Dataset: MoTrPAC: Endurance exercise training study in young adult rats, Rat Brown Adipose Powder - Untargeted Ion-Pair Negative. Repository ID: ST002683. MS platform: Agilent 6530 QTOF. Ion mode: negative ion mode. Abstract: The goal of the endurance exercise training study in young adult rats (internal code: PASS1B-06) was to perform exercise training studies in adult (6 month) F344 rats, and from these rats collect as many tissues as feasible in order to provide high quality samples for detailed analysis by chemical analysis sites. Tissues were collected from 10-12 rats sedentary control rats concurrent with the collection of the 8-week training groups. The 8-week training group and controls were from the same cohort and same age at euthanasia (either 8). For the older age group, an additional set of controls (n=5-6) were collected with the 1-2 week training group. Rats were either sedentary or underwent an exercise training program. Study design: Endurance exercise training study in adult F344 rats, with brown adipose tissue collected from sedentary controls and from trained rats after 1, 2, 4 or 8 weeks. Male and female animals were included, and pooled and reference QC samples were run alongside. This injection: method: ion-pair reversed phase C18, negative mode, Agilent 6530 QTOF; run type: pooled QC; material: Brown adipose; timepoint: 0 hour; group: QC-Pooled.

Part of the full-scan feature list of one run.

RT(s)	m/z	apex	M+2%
555	730.077	2.7e3	-
555	158.926	2.5e3	-
555	883.117	2.5e3	-
555	564.064	2.3e3	-
555	271.985	2.3e3	-
555	967.631	2.2e3	-
555	387.973	2.2e3	-
555	988.638	2.0e3	-
555	1045.673	2.0e3	-
555	1131.842	1.9e3	-
555	1178.664	1.9e3	-
556	854.128	7.4e3	-
556	1181.671	5.9e3	-
556	120.981	4.1e3	-
556	1073.153	2.3e3	-
556	979.161	2.1e3	-
556	734.049	1.8e3	-
556	1189.657	1.7e3	-
557	1092.120	6.6e3	-
557	881.085	6.1e3	-
557	311.977	4.8e3	-
557	523.013	4.2e3	-
557	970.637	4.1e3	-
557	1058.151	3.7e3	-
557	1076.658	3.5e3	-
557	309.954	3.1e3	-
557	854.629	2.9e3	-
557	1192.662	2.4e3	-
557	459.014	2.2e3	-
557	198.918	2.0e3	-
557	945.084	1.7e3	-
558	670.050	4.5e3	-
558	163.937	4.1e3	-
558	768.128	3.9e3	-
558	295.006	3.1e3	-
558	1114.107	3.0e3	-
558	181.947	2.8e3	-
558	506.043	2.5e3	-
558	903.071	2.4e3	-
558	1087.145	2.3e3	-
